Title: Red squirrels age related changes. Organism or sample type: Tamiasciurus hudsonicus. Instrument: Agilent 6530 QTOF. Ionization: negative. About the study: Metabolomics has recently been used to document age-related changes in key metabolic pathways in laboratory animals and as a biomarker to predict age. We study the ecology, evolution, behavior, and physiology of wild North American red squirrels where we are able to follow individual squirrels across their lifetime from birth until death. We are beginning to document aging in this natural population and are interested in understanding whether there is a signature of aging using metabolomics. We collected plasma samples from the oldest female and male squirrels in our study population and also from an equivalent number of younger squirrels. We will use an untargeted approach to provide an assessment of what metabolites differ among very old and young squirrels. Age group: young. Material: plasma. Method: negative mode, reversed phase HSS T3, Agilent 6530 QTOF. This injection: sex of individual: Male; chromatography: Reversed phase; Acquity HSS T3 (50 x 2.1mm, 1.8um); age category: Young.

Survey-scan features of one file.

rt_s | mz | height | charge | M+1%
1310 | 116.928 | 1.7e4 | - | -
1311 | 267.158 | 2.8e4 | 1 | 15
1311 | 482.277 | 1.9e4 | 1 | 46
1311 | 318.070 | 1.8e4 | - | -
1311 | 299.096 | 1.6e4 | 1 | 32
1311 | 245.175 | 1.4e4 | 1 | 13
1311 | 421.330 | 1.1e4 | 1 | 27
1312 | 562.316 | 1.2e5 | 1 | 31
1312 | 361.206 | 3.6e4 | 1 | 21
1312 | 120.997 | 2.5e4 | 1 | 4
1312 | 552.287 | 1.9e4 | 1 | 33
1312 | 526.315 | 2.0e4 | 1 | 33
1313 | 243.197 | 1.7e4 | 1 | 16
1313 | 429.301 | 1.2e4 | 1 | 34
1313 | 297.244 | 1.3e5 | 1 | 19
1313 | 474.263 | 1.7e4 | - | -
1314 | 343.083 | 1.9e4 | 1 | 21
1315 | 377.202 | 4.8e5 | 1 | 20
1315 | 136.992 | 3.2e5 | 1 | 4
1315 | 755.409 | 2.4e5 | 1 | 41
1315 | 413.178 | 7.7e4 | 1 | 19
1315 | 477.126 | 5.6e4 | 1 | 32
1315 | 777.390 | 5.2e4 | 1 | 42
1315 | 445.188 | 4.1e4 | 1 | 23
1315 | 435.159 | 1.8e4 | 1 | 22
1315 | 496.101 | 1.1e4 | - | -
1315 | 870.518 | 5.7e4 | 1 | 48
1315 | 357.264 | 1.2e4 | 1 | 22
1315 | 333.220 | 1.1e4 | 1 | 21
1316 | 538.316 | 1.3e5 | 1 | 26
1316 | 528.287 | 2.2e4 | 1 | 28
1317 | 349.239 | 3.4e4 | 1 | 22
1320 | 632.319 | 3.4e4 | 1 | 32
1320 | 564.333 | 9.7e5 | 1 | 30
1320 | 554.303 | 1.0e5 | 1 | 26
1320 | 249.150 | 2.1e4 | 1 | 18
1320 | 504.310 | 1.0e4 | 1 | 35
1322 | 995.611 | 2.2e4 | 1 | 57
1322 | 377.272 | 1.6e4 | 1 | 30
1322 | 383.225 | 1.2e4 | 1 | 28
1322 | 391.288 | 1.1e4 | 1 | 28
1322 | 476.280 | 3.2e5 | 1 | 24
1322 | 588.332 | 1.6e5 | 1 | 30
1322 | 526.316 | 1.2e5 | 1 | 25
1322 | 578.304 | 2.0e4 | 1 | 33
1322 | 544.267 | 1.2e4 | 1 | 29
1323 | 612.330 | 2.0e4 | 1 | 39
1323 | 516.287 | 1.4e4 | 1 | 33
1323 | 144.923 | 1.2e4 | - | -
1323 | 380.258 | 1.1e4 | - | -
1323 | 460.365 | 4.6e4 | 1 | 29
1323 | 450.336 | 3.7e4 | 1 | 25
1324 | 500.279 | 1.1e5 | 1 | 28
1324 | 524.279 | 2.6e4 | 1 | 31
1325 | 321.175 | 4.8e4 | 1 | 19
1326 | 313.239 | 1.1e5 | 1 | 21
1326 | 335.221 | 1.3e4 | 1 | 23
1326 | 297.243 | 3.9e4 | - | -
1326 | 832.570 | 1.1e4 | 1 | 48
1327 | 554.303 | 8.8e4 | 1 | 28
1327 | 632.319 | 2.6e4 | 1 | 29
1327 | 564.332 | 1.2e6 | 1 | 30
1327 | 504.310 | 1.4e4 | 1 | 28
1328 | 367.246 | 1.4e4 | 1 | 20
1328 | 955.709 | 1.3e4 | - | -
1329 | 299.260 | 4.6e5 | 1 | 18
1329 | 818.593 | 5.1e4 | 1 | 48
1329 | 588.332 | 1.4e5 | 1 | 31
1329 | 335.235 | 1.6e4 | 1 | 21
1330 | 476.279 | 1.0e6 | 1 | 26
1330 | 612.330 | 1.4e4 | 1 | 39
1330 | 500.279 | 3.7e5 | 1 | 27
1330 | 995.611 | 7.0e4 | 1 | 53
1330 | 524.279 | 7.0e4 | 1 | 30
1330 | 410.140 | 4.1e4 | 1 | 29
1330 | 996.613 | 3.8e4 | 1 | 33
1330 | 953.564 | 1.5e4 | 1 | 38
1330 | 977.563 | 1.1e4 | 1 | 56
1331 | 971.610 | 3.1e4 | 1 | 49
1332 | 540.332 | 3.9e5 | 1 | 27
1332 | 530.302 | 3.6e4 | 1 | 29
1332 | 452.279 | 2.4e4 | 1 | 25
1332 | 608.319 | 1.2e4 | - | -
1333 | 552.331 | 2.6e4 | 1 | 31
1333 | 349.238 | 1.0e4 | 1 | 24
1334 | 590.347 | 5.7e4 | 1 | 34
1334 | 116.928 | 1.3e4 | - | -
1335 | 321.174 | 4.4e4 | 1 | 19
1335 | 130.944 | 3.6e4 | 1 | 14
1335 | 100.934 | 2.7e4 | 1 | 11
1336 | 363.254 | 6.5e4 | 1 | 24
1337 | 339.255 | 5.6e4 | 1 | 20
1337 | 608.319 | 2.7e4 | 1 | 28
1337 | 376.156 | 2.3e4 | 1 | 26
1337 | 530.303 | 8.3e4 | 1 | 27
1337 | 297.244 | 5.2e4 | 1 | 20
1338 | 540.332 | 1.2e6 | 1 | 29
1338 | 540.534 | 8.1e4 | - | -
1339 | 526.295 | 1.3e4 | 1 | 34
1339 | 452.280 | 2.2e5 | 1 | 23
1339 | 400.213 | 1.8e4 | 1 | 26
1340 | 299.203 | 3.2e4 | 1 | 21
1340 | 480.309 | 1.6e4 | - | -
1340 | 947.612 | 1.3e4 | 1 | 50
1340 | 794.537 | 1.2e4 | 1 | 45
1340 | 327.254 | 2.1e4 | 1 | 20
1341 | 478.295 | 1.4e5 | 1 | 25
1341 | 973.626 | 1.1e4 | 1 | 50
1341 | 590.347 | 1.9e5 | 1 | 30
1341 | 502.294 | 6.3e4 | 1 | 29
1342 | 251.201 | 2.1e4 | 1 | 18
1342 | 580.320 | 2.0e4 | 1 | 33
1343 | 311.169 | 2.0e4 | 1 | 18
1343 | 305.179 | 8.2e4 | 1 | 17
1343 | 614.347 | 7.2e4 | 1 | 32
1344 | 239.201 | 1.6e4 | 1 | 13
1344 | 551.359 | 1.0e4 | 1 | 36
1344 | 526.294 | 5.0e4 | 1 | 30
1344 | 554.345 | 1.3e4 | - | -
1345 | 556.319 | 6.7e4 | 1 | 29
1345 | 566.348 | 1.0e6 | 1 | 31
1345 | 506.325 | 1.2e4 | 1 | 32
1347 | 478.295 | 9.2e5 | 1 | 26
1347 | 425.327 | 1.6e4 | 1 | 29
1348 | 546.282 | 1.1e4 | 1 | 27
1348 | 271.228 | 4.2e4 | 1 | 19
1348 | 634.335 | 2.4e4 | 1 | 33
1348 | 557.339 | 1.8e4 | - | -
1349 | 540.331 | 1.3e4 | - | -
1350 | 227.201 | 7.2e4 | 1 | 13
1350 | 295.190 | 1.9e4 | 1 | 13
1350 | 616.362 | 1.6e4 | 1 | 40
1351 | 436.283 | 2.5e4 | - | -
1351 | 581.479 | 1.6e4 | 1 | 35
1351 | 554.348 | 3.6e5 | 1 | 27
1351 | 399.275 | 6.4e4 | 1 | 23
1351 | 389.247 | 5.7e4 | 1 | 23
1351 | 544.318 | 4.2e4 | 1 | 29
1351 | 622.334 | 1.9e4 | 1 | 30
1352 | 341.270 | 7.4e4 | 1 | 23
1352 | 466.295 | 2.7e4 | 1 | 25
1352 | 413.337 | 1.3e4 | 1 | 21
1352 | 403.309 | 1.2e4 | - | -
1353 | 391.287 | 4.3e4 | 1 | 26
1353 | 301.217 | 1.7e4 | 1 | 20
1353 | 592.363 | 1.4e5 | 1 | 33
1353 | 526.352 | 2.9e4 | 1 | 30
1353 | 582.334 | 2.0e4 | 1 | 35
1354 | 504.310 | 2.4e4 | 1 | 30
1354 | 311.169 | 2.2e4 | - | -
1354 | 824.581 | 1.7e4 | 1 | 49
1355 | 277.218 | 6.0e5 | 1 | 18
1355 | 345.205 | 4.7e4 | 1 | 19
1355 | 577.425 | 2.5e4 | 1 | 37
1355 | 377.143 | 1.8e4 | 1 | 35
1355 | 609.492 | 1.5e4 | 1 | 39
1355 | 638.364 | 1.2e4 | 1 | 60
1355 | 800.582 | 3.6e4 | 1 | 49
1355 | 623.507 | 1.2e4 | 1 | 47
1355 | 682.391 | 1.0e4 | 1 | 58
1356 | 568.364 | 4.7e5 | 1 | 30
1356 | 558.334 | 5.0e4 | 1 | 32
1356 | 462.299 | 3.2e4 | 1 | 26
1356 | 636.352 | 2.5e4 | 1 | 29
1357 | 480.310 | 6.2e4 | 1 | 29
1357 | 580.362 | 1.3e4 | 1 | 34
1357 | 691.407 | 1.2e4 | 1 | 45
1358 | 253.217 | 9.6e4 | 1 | 16
1358 | 321.203 | 1.5e4 | 1 | 18
1358 | 413.306 | 1.3e4 | 1 | 32
1358 | 552.368 | 6.3e4 | 1 | 29
1359 | 542.337 | 1.0e4 | 1 | 31
1360 | 417.301 | 8.1e4 | 1 | 30
1360 | 301.217 | 7.6e4 | 1 | 21
1360 | 824.582 | 3.3e4 | 1 | 44
1360 | 940.665 | 1.2e4 | 1 | 56
1360 | 401.291 | 1.0e4 | 1 | 24
1361 | 558.334 | 5.6e4 | 1 | 28
1361 | 647.508 | 2.6e4 | 1 | 46
1361 | 633.492 | 2.1e4 | 1 | 48
1361 | 568.364 | 7.9e5 | 1 | 30
1361 | 355.285 | 1.0e4 | 1 | 26
1362 | 480.311 | 5.8e5 | 1 | 25
1362 | 241.217 | 2.9e4 | 1 | 17
1363 | 850.597 | 1.3e4 | - | -
1364 | 327.234 | 1.8e5 | 1 | 23
1364 | 826.596 | 2.4e4 | 1 | 52
1364 | 303.233 | 7.0e5 | 1 | 21
1364 | 371.221 | 3.9e4 | 1 | 22
1364 | 629.456 | 1.8e4 | 1 | 43
1364 | 363.208 | 1.1e4 | 1 | 29
1364 | 666.396 | 1.0e4 | 1 | 57
1365 | 393.262 | 5.7e4 | 1 | 24
1365 | 802.597 | 4.7e4 | 1 | 45
1365 | 339.208 | 4.4e4 | 1 | 21
1365 | 401.290 | 4.0e4 | 1 | 23
1365 | 635.521 | 3.4e4 | 1 | 44
1365 | 605.454 | 3.0e4 | 1 | 42
1365 | 279.233 | 3.1e6 | 1 | 21
1365 | 315.210 | 1.5e5 | 1 | 20
